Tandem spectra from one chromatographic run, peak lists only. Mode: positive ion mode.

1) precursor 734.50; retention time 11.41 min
large (over 50%): m/z 336.050, 338.046, 340.044, 391.050, 393.047
medium (15 to 50%): m/z 285.044, 342.042, 444.052, 446.048, 448.047

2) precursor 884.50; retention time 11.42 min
large (over 50%): m/z 446.048, 551.047, 551.063, 552.057, 553.059, 554.054, 605.066, 606.062, 607.063
medium (15 to 50%): m/z 579.551

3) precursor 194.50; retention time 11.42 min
large (over 50%): m/z 91.053, 119.049
medium (15 to 50%): m/z 192.135
small (up to 15%): m/z 65.037, 72.040, 72.045, 92.057, 92.060, 120.049, 120.054

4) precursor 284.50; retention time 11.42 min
large (over 50%): m/z 75.024
small (up to 15%): m/z 76.023, 76.025, 76.028, 117.070, 242.227

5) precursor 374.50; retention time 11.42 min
large (over 50%): m/z 75.024, 283.261, 286.217
medium (15 to 50%): m/z 91.053, 117.070, 287.218, 287.223, 332.326, 332.332, 332.339

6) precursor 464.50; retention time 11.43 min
large (over 50%): m/z 177.039, 179.039
medium (15 to 50%): m/z 181.036, 230.042, 232.040, 283.048, 285.049, 287.046, 338.049, 340.049

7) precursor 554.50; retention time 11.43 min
large (over 50%): m/z 87.043, 101.058
medium (15 to 50%): m/z 101.055, 177.043, 179.036, 285.047, 338.039, 338.044, 338.057, 340.049

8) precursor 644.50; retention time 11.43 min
large (over 50%): m/z 338.046, 340.041
medium (15 to 50%): m/z 177.041, 285.049, 287.044, 336.052, 339.048, 391.050, 393.050, 446.045

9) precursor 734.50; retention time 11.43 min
large (over 50%): m/z 336.050, 338.046, 340.044, 391.050, 393.047, 444.052, 446.051
medium (15 to 50%): m/z 285.044, 342.042, 448.047

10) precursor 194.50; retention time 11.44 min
large (over 50%): m/z 91.051, 119.047
medium (15 to 50%): m/z 192.137
small (up to 15%): m/z 65.036, 65.038, 72.041, 72.047, 92.055, 120.051, 120.054

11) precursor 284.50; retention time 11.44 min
large (over 50%): m/z 75.024
small (up to 15%): m/z 60.079, 76.024, 76.027, 117.071, 242.227

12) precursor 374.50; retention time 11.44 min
large (over 50%): m/z 75.024, 283.261, 286.215, 286.220
medium (15 to 50%): m/z 73.064, 117.071, 287.218
small (up to 15%): m/z 179.036, 242.227, 284.266

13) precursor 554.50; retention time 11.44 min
large (over 50%): m/z 87.041
medium (15 to 50%): m/z 101.057, 101.060, 177.041, 179.038, 203.127, 338.036, 338.041, 338.047, 338.052

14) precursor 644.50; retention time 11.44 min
large (over 50%): m/z 101.057, 177.042, 285.047, 338.047, 340.044
medium (15 to 50%): m/z 179.038, 287.046, 339.048, 391.047, 393.044

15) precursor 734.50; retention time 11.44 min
large (over 50%): m/z 336.053, 338.047, 340.044, 391.050, 393.047, 444.052, 444.058, 446.052
medium (15 to 50%): m/z 342.044, 448.050

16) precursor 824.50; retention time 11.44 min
large (over 50%): m/z 338.047, 340.049, 391.050, 393.044, 444.058, 446.052, 497.060, 499.062, 501.058
medium (15 to 50%): m/z 448.044

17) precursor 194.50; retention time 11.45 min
large (over 50%): m/z 91.053, 119.048
medium (15 to 50%): m/z 192.137
small (up to 15%): m/z 65.036, 65.038, 72.042, 92.054, 92.057, 92.060, 120.051

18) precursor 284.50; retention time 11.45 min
large (over 50%): m/z 75.024
medium (15 to 50%): m/z 186.220
small (up to 15%): m/z 76.024, 117.070, 242.225, 242.233

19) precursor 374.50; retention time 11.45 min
large (over 50%): m/z 75.024, 286.215
medium (15 to 50%): m/z 73.062, 117.070, 283.261, 287.221
small (up to 15%): m/z 242.227, 242.231, 283.256, 287.213

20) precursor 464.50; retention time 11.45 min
large (over 50%): m/z 177.041, 179.036, 309.282
medium (15 to 50%): m/z 181.038, 285.040, 285.049, 287.041, 338.049, 340.049, 428.377

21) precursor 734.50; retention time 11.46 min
large (over 50%): m/z 336.050, 338.047, 340.044, 391.047, 393.047, 444.055, 446.049
medium (15 to 50%): m/z 285.044, 342.039, 448.047

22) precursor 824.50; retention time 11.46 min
large (over 50%): m/z 444.055, 446.052, 497.056, 499.055, 501.058
medium (15 to 50%): m/z 338.049, 391.047, 393.047, 448.044, 552.061

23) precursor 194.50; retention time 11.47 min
large (over 50%): m/z 91.052, 119.046
medium (15 to 50%): m/z 192.134, 192.140
small (up to 15%): m/z 65.037, 72.041, 72.046, 92.056, 120.049, 120.053

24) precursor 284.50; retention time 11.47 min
large (over 50%): m/z 75.023
medium (15 to 50%): m/z 186.219
small (up to 15%): m/z 76.025, 117.071, 187.221, 187.225, 242.226, 242.230

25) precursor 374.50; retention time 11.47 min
large (over 50%): m/z 75.023, 286.216
medium (15 to 50%): m/z 117.069, 287.220
small (up to 15%): m/z 242.222, 242.228, 242.233, 256.209, 283.260, 287.212

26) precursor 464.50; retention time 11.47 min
large (over 50%): m/z 177.042, 179.039
medium (15 to 50%): m/z 123.077, 181.039, 282.281, 283.047, 285.046, 309.276, 338.051, 340.051

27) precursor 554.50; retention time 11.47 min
large (over 50%): m/z 101.059
medium (15 to 50%): m/z 87.042, 133.085, 177.038, 179.035, 283.042, 285.046, 287.040, 338.048, 340.038

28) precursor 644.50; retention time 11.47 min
large (over 50%): m/z 101.058
medium (15 to 50%): m/z 159.100, 217.141, 285.039, 285.048, 338.048, 339.047, 340.043, 391.052, 393.052

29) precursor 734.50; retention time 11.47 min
large (over 50%): m/z 336.052, 338.048, 340.045, 391.052, 393.046, 444.051, 446.050
medium (15 to 50%): m/z 285.044, 342.041, 448.049

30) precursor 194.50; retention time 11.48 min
large (over 50%): m/z 91.052, 119.048
medium (15 to 50%): m/z 192.138
small (up to 15%): m/z 65.035, 65.037, 72.043, 92.055, 92.059, 120.048, 120.052

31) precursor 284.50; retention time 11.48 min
large (over 50%): m/z 75.024
small (up to 15%): m/z 76.024, 117.071, 186.219, 242.229

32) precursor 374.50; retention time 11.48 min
large (over 50%): m/z 75.025, 286.217
medium (15 to 50%): m/z 117.073, 287.215, 287.220, 287.225
small (up to 15%): m/z 179.037, 179.041, 242.226, 242.231

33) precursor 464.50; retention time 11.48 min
large (over 50%): m/z 177.044, 179.039
medium (15 to 50%): m/z 88.060, 101.059, 181.032, 232.042, 283.045, 285.039, 287.043, 338.046

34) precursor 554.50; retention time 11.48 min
large (over 50%): m/z 101.056
medium (15 to 50%): m/z 338.046
small (up to 15%): m/z 87.041, 159.099, 177.042, 179.039, 217.137, 285.044, 336.054, 340.048

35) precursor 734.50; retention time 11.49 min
large (over 50%): m/z 336.052, 338.048, 340.043, 391.049, 393.049, 446.054
medium (15 to 50%): m/z 285.044, 287.041, 342.044, 444.054

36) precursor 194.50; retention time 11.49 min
large (over 50%): m/z 91.052, 119.047
medium (15 to 50%): m/z 192.134
small (up to 15%): m/z 65.035, 65.037, 72.042, 72.045, 92.055, 120.049, 120.052

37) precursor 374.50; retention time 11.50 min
large (over 50%): m/z 75.024, 286.217
medium (15 to 50%): m/z 117.071, 199.168, 287.220
small (up to 15%): m/z 77.020, 77.022, 242.231, 242.235, 288.215

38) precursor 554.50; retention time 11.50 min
large (over 50%): m/z 101.058
small (up to 15%): m/z 87.040, 102.061, 159.098, 177.040, 179.035, 217.143, 285.046, 338.046, 340.040

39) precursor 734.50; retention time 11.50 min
large (over 50%): m/z 336.049, 338.046, 340.043, 391.049, 393.046, 444.054, 446.047, 446.053
medium (15 to 50%): m/z 342.043, 448.048

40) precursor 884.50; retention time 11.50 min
large (over 50%): m/z 346.272, 445.041, 446.047, 551.059, 552.059, 553.050, 554.053, 605.057, 606.047, 607.054

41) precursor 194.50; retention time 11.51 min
large (over 50%): m/z 91.053, 119.047
medium (15 to 50%): m/z 192.135
small (up to 15%): m/z 65.036, 65.038, 72.044, 92.057, 120.049, 120.052, 120.055

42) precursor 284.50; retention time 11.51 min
large (over 50%): m/z 75.024
medium (15 to 50%): m/z 199.166
small (up to 15%): m/z 76.024, 117.070, 242.227, 242.231

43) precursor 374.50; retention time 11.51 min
large (over 50%): m/z 199.166
medium (15 to 50%): m/z 75.025, 286.217
small (up to 15%): m/z 117.073, 200.173, 200.180, 242.227, 242.231, 287.211, 287.218

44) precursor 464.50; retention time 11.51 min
large (over 50%): m/z 177.040, 179.037
medium (15 to 50%): m/z 123.077, 181.038, 199.168, 271.188, 285.037, 285.044, 338.046, 425.279

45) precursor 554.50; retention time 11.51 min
large (over 50%): m/z 101.058
medium (15 to 50%): m/z 217.139
small (up to 15%): m/z 87.041, 102.062, 159.097, 177.037, 179.039, 285.047, 338.049, 340.038

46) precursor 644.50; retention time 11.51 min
large (over 50%): m/z 338.051, 340.041
medium (15 to 50%): m/z 101.058, 285.047, 328.260, 336.055, 339.045, 391.044, 393.041, 549.484

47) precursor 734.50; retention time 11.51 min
large (over 50%): m/z 336.049, 338.046, 340.043, 391.050
medium (15 to 50%): m/z 285.044, 342.041, 393.047, 444.054, 446.051, 448.046

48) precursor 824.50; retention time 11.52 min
large (over 50%): m/z 444.057, 446.048, 497.056, 499.055, 501.051, 790.597
medium (15 to 50%): m/z 338.049, 391.044, 448.046, 552.037

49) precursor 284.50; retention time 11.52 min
large (over 50%): m/z 75.024
small (up to 15%): m/z 76.025, 117.071, 199.166, 242.229

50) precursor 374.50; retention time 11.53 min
large (over 50%): m/z 75.024, 199.166, 286.217
medium (15 to 50%): m/z 117.071, 287.220, 287.227
small (up to 15%): m/z 200.166, 242.222, 242.229, 360.361

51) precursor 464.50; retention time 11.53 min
large (over 50%): m/z 311.291
medium (15 to 50%): m/z 177.039, 179.039, 312.295, 430.387
small (up to 15%): m/z 181.036, 232.038, 285.049, 287.043, 431.385

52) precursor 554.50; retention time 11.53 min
large (over 50%): m/z 101.057, 101.059
medium (15 to 50%): m/z 87.042, 177.044, 285.044, 336.054, 338.041, 338.048, 338.054, 340.043

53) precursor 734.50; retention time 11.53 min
large (over 50%): m/z 336.049, 338.046, 340.043, 391.052
medium (15 to 50%): m/z 285.044, 342.044, 393.049, 444.054, 446.051, 448.049

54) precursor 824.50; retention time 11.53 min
large (over 50%): m/z 391.047, 444.054, 446.048, 448.052, 497.059, 499.051, 501.048
medium (15 to 50%): m/z 338.041, 393.049, 395.037

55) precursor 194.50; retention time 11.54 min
large (over 50%): m/z 91.051, 119.049
medium (15 to 50%): m/z 192.135, 192.141
small (up to 15%): m/z 65.035, 65.038, 72.043, 92.054, 92.057, 120.049

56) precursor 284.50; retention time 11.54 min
large (over 50%): m/z 75.024
small (up to 15%): m/z 76.025, 98.982, 117.071, 242.229

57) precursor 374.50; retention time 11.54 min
large (over 50%): m/z 75.024, 286.215
medium (15 to 50%): m/z 117.071, 287.218
small (up to 15%): m/z 199.166, 199.170, 242.229, 256.205, 288.218, 328.260

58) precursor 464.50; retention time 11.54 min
large (over 50%): m/z 311.294
medium (15 to 50%): m/z 312.295, 312.300, 430.381
small (up to 15%): m/z 177.041, 177.044, 179.039, 285.042, 431.385, 431.394

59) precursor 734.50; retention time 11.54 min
large (over 50%): m/z 336.049, 338.046, 340.043, 391.050, 393.049, 446.051
medium (15 to 50%): m/z 285.044, 342.041, 444.051, 448.046

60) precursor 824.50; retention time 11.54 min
large (over 50%): m/z 497.055, 499.054, 501.042, 605.061
medium (15 to 50%): m/z 444.051, 446.048, 448.043, 550.060, 551.046, 552.060

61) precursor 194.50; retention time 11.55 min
large (over 50%): m/z 91.051, 119.048
medium (15 to 50%): m/z 192.135
small (up to 15%): m/z 65.036, 72.042, 92.058, 100.073, 120.048, 135.037, 149.023

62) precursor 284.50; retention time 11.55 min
large (over 50%): m/z 75.024
small (up to 15%): m/z 60.079, 76.025, 117.070, 242.229

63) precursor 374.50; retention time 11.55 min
large (over 50%): m/z 75.024, 286.217
medium (15 to 50%): m/z 117.070, 287.220
small (up to 15%): m/z 165.046, 199.168, 242.222, 242.227, 311.292, 311.297

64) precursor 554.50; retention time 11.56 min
large (over 50%): m/z 101.056
medium (15 to 50%): m/z 177.039, 179.033, 283.047, 285.047, 287.041, 336.047, 338.038, 340.046, 391.053

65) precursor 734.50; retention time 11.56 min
large (over 50%): m/z 336.050, 338.046, 340.043, 391.047, 393.047, 444.054, 446.051
medium (15 to 50%): m/z 285.044, 342.041, 448.049

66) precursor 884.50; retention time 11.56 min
large (over 50%): m/z 346.273, 499.049, 551.057, 552.050, 553.055, 554.054, 555.060, 605.059, 606.055, 607.055

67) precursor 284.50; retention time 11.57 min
large (over 50%): m/z 75.024
small (up to 15%): m/z 76.025, 98.983, 117.071, 242.227

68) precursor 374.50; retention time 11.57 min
large (over 50%): m/z 75.024, 286.217
medium (15 to 50%): m/z 117.070, 287.218
small (up to 15%): m/z 76.024, 76.027, 77.021, 199.166, 242.227, 242.233

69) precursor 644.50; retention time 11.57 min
large (over 50%): m/z 87.041, 338.046, 614.410
medium (15 to 50%): m/z 101.057, 285.049, 328.258, 339.048, 340.044, 346.273, 549.495

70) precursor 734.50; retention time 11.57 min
large (over 50%): m/z 336.047, 338.046, 340.044, 391.050, 393.047, 446.048
medium (15 to 50%): m/z 285.042, 342.042, 444.052, 448.046

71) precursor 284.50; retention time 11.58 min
large (over 50%): m/z 75.023
small (up to 15%): m/z 76.024, 98.982, 117.070, 242.227

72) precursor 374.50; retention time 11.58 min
large (over 50%): m/z 75.024, 286.218
medium (15 to 50%): m/z 117.069, 287.216, 287.221
small (up to 15%): m/z 77.019, 118.027, 242.225, 242.231, 256.205

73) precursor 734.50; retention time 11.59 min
large (over 50%): m/z 336.050, 338.047, 340.044, 391.048, 393.047, 444.052, 446.049
medium (15 to 50%): m/z 285.045, 342.042, 448.047

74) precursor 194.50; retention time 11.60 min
large (over 50%): m/z 91.051, 119.049
medium (15 to 50%): m/z 192.137
small (up to 15%): m/z 65.037, 72.040, 75.023, 77.035, 92.056, 120.046, 149.025

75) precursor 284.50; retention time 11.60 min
large (over 50%): m/z 75.024
small (up to 15%): m/z 76.024, 117.070, 149.021, 242.227

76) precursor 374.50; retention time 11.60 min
large (over 50%): m/z 75.024, 286.218
medium (15 to 50%): m/z 117.070, 287.221
small (up to 15%): m/z 77.021, 95.082, 242.229, 256.203, 256.210, 328.264

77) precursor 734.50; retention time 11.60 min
large (over 50%): m/z 336.050, 338.047, 340.044, 391.048, 391.054, 393.048, 444.055, 446.049
medium (15 to 50%): m/z 342.045, 448.047

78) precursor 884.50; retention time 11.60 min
large (over 50%): m/z 346.276, 446.046, 472.549, 551.061, 552.058, 553.060, 554.055, 605.063, 606.060, 713.068

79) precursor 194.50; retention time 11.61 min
large (over 50%): m/z 91.051, 119.045, 119.048
medium (15 to 50%): m/z 192.131, 192.135
small (up to 15%): m/z 65.035, 72.040, 92.054, 120.048, 120.051

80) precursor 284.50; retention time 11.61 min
large (over 50%): m/z 75.024
small (up to 15%): m/z 76.024, 117.070, 242.227, 242.231

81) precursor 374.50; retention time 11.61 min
large (over 50%): m/z 75.024, 286.217, 287.213, 287.221
medium (15 to 50%): m/z 117.070, 287.230
small (up to 15%): m/z 242.227, 256.207, 287.204, 287.240

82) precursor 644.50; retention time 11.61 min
large (over 50%): m/z 101.057, 628.430
medium (15 to 50%): m/z 338.052, 629.428
small (up to 15%): m/z 159.097, 217.140, 328.271, 340.039, 363.294, 549.485

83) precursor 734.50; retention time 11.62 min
large (over 50%): m/z 336.050, 338.047, 340.044, 391.050, 393.044, 444.055, 446.049
medium (15 to 50%): m/z 285.045, 342.042, 448.047

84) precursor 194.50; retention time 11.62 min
large (over 50%): m/z 91.052, 119.048
medium (15 to 50%): m/z 192.132, 192.136, 192.140
small (up to 15%): m/z 65.038, 75.022, 75.023, 120.049, 192.144

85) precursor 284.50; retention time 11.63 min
large (over 50%): m/z 75.023
medium (15 to 50%): m/z 117.069
small (up to 15%): m/z 76.024, 76.025, 77.022, 242.228

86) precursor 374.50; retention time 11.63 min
large (over 50%): m/z 75.023, 286.219
medium (15 to 50%): m/z 117.069, 287.217, 287.222
small (up to 15%): m/z 242.226, 256.204, 256.211, 288.218, 327.075

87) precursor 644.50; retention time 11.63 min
large (over 50%): m/z 101.056, 628.422
medium (15 to 50%): m/z 285.041, 328.268, 338.051, 339.050, 340.040, 346.277, 393.049, 629.426

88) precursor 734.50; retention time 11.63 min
large (over 50%): m/z 336.049, 338.048, 340.046, 391.049, 391.052, 393.046, 444.054, 446.051
medium (15 to 50%): m/z 342.041, 448.046

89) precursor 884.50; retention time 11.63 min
large (over 50%): m/z 346.272, 445.047, 446.051, 551.063, 552.060, 553.055, 554.060, 555.047, 606.065, 607.055

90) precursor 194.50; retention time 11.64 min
large (over 50%): m/z 91.052, 119.048
medium (15 to 50%): m/z 192.132, 192.138
small (up to 15%): m/z 65.036, 72.043, 75.025, 120.049, 120.052, 120.055

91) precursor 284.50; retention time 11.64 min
large (over 50%): m/z 75.024
small (up to 15%): m/z 76.024, 117.071, 242.229

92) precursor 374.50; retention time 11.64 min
large (over 50%): m/z 75.024, 286.217
medium (15 to 50%): m/z 117.071, 287.220
small (up to 15%): m/z 77.021, 242.222, 242.229, 256.204, 256.211, 287.227

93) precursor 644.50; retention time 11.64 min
large (over 50%): m/z 101.058, 328.263, 628.422
medium (15 to 50%): m/z 285.046, 338.043, 340.043, 346.267, 549.471, 549.491, 629.419

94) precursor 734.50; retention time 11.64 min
large (over 50%): m/z 336.049, 338.046, 340.043, 391.050, 391.055, 393.049, 444.051, 446.051
medium (15 to 50%): m/z 285.044, 342.044

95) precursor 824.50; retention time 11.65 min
large (over 50%): m/z 391.055, 444.057, 446.054, 448.049, 497.059, 499.052, 501.054
medium (15 to 50%): m/z 338.051, 393.049, 503.042

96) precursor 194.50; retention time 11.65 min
large (over 50%): m/z 91.052, 119.047
medium (15 to 50%): m/z 192.130, 192.136, 192.140
small (up to 15%): m/z 65.035, 65.037, 72.042, 92.055, 92.058

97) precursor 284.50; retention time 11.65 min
large (over 50%): m/z 75.024
small (up to 15%): m/z 76.024, 117.070, 242.228

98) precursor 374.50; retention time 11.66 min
large (over 50%): m/z 75.024, 286.217
medium (15 to 50%): m/z 117.071, 287.217, 287.222
small (up to 15%): m/z 77.022, 242.222, 242.228, 256.209, 287.232

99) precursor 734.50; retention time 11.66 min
large (over 50%): m/z 336.052, 338.046, 340.043, 391.049, 393.049, 446.050
medium (15 to 50%): m/z 285.044, 342.041, 444.054, 448.048

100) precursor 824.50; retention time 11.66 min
large (over 50%): m/z 444.054, 446.053, 497.052, 499.051, 501.041
medium (15 to 50%): m/z 338.048, 391.049, 393.043, 448.042, 448.063

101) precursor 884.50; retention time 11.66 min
large (over 50%): m/z 346.272, 499.054, 551.059, 552.056, 553.057, 554.053
medium (15 to 50%): m/z 446.059, 606.060, 607.051, 713.072

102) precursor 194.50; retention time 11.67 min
large (over 50%): m/z 91.051, 119.047
medium (15 to 50%): m/z 192.132, 192.136, 192.142
small (up to 15%): m/z 65.036, 72.043, 75.024, 120.052, 192.146

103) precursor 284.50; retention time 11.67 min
large (over 50%): m/z 75.024
small (up to 15%): m/z 76.025, 89.058, 117.071, 242.229

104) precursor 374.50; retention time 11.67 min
large (over 50%): m/z 75.024, 89.058, 286.217
medium (15 to 50%): m/z 71.083, 117.071, 133.086, 195.122, 287.220, 335.277
small (up to 15%): m/z 85.100

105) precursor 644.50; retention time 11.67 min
large (over 50%): m/z 328.265, 338.046, 340.048
medium (15 to 50%): m/z 87.042, 285.046, 329.260, 340.038, 346.275, 391.052, 393.044

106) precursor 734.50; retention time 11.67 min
large (over 50%): m/z 336.052, 338.046, 340.043, 391.052, 393.046, 444.054, 446.051
medium (15 to 50%): m/z 285.044, 342.044, 448.046

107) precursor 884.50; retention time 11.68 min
large (over 50%): m/z 346.278, 552.063, 553.061
medium (15 to 50%): m/z 444.057, 445.050, 446.048, 499.061, 551.053, 554.050, 607.058

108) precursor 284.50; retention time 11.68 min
large (over 50%): m/z 75.024
medium (15 to 50%): m/z 89.058
small (up to 15%): m/z 71.084, 76.025, 85.099, 117.070, 133.084, 151.094, 242.226

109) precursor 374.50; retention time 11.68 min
large (over 50%): m/z 89.058
medium (15 to 50%): m/z 71.084, 75.024, 85.099, 133.084, 195.120, 286.217, 335.274
small (up to 15%): m/z 117.071, 177.112

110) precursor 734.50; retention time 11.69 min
large (over 50%): m/z 336.052, 338.046, 340.043, 391.049, 393.046, 444.051, 446.051
medium (15 to 50%): m/z 285.044, 342.041, 448.049

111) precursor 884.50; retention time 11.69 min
large (over 50%): m/z 346.277, 552.053, 553.058, 554.053
medium (15 to 50%): m/z 446.042, 446.060, 499.051, 551.066, 605.054, 607.058

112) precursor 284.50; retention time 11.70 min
large (over 50%): m/z 75.024
small (up to 15%): m/z 71.083, 76.024, 85.099, 89.058, 117.071, 151.096, 242.228

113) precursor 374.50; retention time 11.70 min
large (over 50%): m/z 75.024, 89.058, 286.217
medium (15 to 50%): m/z 71.084, 85.099, 117.071, 133.084, 195.122, 287.217, 335.276

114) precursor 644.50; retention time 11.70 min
large (over 50%): m/z 101.058, 328.268
medium (15 to 50%): m/z 285.046, 329.270, 338.046, 340.043, 346.272, 549.474, 549.494, 620.427

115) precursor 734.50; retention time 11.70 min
large (over 50%): m/z 336.049, 338.046, 340.043, 391.049, 446.050
medium (15 to 50%): m/z 285.044, 393.046, 444.051, 444.057, 448.046

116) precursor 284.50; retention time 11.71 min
large (over 50%): m/z 75.024
small (up to 15%): m/z 76.024, 77.022, 117.070, 242.227

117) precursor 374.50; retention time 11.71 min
large (over 50%): m/z 75.025, 286.217
medium (15 to 50%): m/z 89.057, 117.071, 287.218, 287.223
small (up to 15%): m/z 133.084, 242.227, 256.207, 335.277

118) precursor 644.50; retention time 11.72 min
large (over 50%): m/z 101.058, 328.260
medium (15 to 50%): m/z 117.073, 285.039, 329.271, 338.038, 338.049, 338.059, 340.046, 346.270

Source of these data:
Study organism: Water
Study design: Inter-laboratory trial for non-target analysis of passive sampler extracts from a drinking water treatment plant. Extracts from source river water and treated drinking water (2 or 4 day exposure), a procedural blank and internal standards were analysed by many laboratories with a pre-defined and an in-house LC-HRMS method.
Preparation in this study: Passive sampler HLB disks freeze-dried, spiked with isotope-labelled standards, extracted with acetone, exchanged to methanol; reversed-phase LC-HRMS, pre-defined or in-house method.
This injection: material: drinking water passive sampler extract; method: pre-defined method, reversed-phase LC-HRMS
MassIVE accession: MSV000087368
